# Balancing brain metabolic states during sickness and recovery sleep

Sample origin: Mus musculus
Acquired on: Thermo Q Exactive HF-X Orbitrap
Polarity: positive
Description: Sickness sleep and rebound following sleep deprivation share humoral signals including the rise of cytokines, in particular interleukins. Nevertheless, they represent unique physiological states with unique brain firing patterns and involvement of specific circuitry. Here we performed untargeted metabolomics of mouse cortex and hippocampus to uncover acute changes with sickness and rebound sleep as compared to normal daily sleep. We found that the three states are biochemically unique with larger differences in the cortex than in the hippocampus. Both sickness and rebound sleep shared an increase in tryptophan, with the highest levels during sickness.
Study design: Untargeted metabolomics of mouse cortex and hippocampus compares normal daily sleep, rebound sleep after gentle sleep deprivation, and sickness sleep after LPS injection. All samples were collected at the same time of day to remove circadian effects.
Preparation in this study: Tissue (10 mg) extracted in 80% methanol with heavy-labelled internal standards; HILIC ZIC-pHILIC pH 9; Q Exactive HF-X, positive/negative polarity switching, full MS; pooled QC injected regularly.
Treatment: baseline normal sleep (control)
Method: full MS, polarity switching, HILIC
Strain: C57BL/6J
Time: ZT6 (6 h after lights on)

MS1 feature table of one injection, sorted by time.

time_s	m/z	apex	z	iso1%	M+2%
725	177.0138	1.5e5	-	-	-
725	137.0961	1.3e5	-	-	-
726	128.1069	2.5e6	-	-	-
727	135.1015	2.9e6	-	-	-
727	132.1019	2.5e6	-	-	-
727	124.0968	2.5e6	-	-	-
727	124.0869	2.4e6	-	-	-
727	136.0215	1.5e6	-	-	-
727	352.9474	6.1e5	-	-	-
727	238.0238	3.2e5	-	-	-
727	102.0549	1.5e5	-	-	-
727	76.0757	1.5e5	-	-	-
727	83.0491	1.2e5	-	-	-
727	176.2885	1.1e5	-	-	-
727	130.9665	1.1e5	-	-	-
728	399.8992	1.2e5	-	-	-
729	95.9965	3.6e5	-	-	-
729	150.1124	1.2e5	-	-	-
731	164.1280	2.4e5	-	-	-
731	255.9533	2.2e5	-	-	-
731	728.8214	1.3e5	-	-	-
731	539.1620	1.2e5	-	-	-
731	137.0249	1.2e5	-	-	-
731	191.1106	1.1e5	-	-	-
732	194.0193	4.7e5	-	-	-
732	234.1850	1.3e5	-	-	-
732	125.1001	1.2e5	-	-	-
733	351.9507	2.0e5	-	-	-
733	176.2885	1.4e5	-	-	-
734	98.9841	1.9e6	-	-	-
734	176.9901	1.3e6	-	-	-
734	194.0198	4.7e5	-	-	-
734	352.9879	4.4e5	-	-	-
734	212.1196	4.0e5	-	-	-
734	214.1017	1.3e5	-	-	-
734	83.0855	1.2e5	-	-	-
735	212.1010	4.3e5	-	-	-
735	194.0062	1.4e5	-	-	-
736	111.0552	1.3e5	-	-	-
737	219.0009	3.1e5	-	-	-
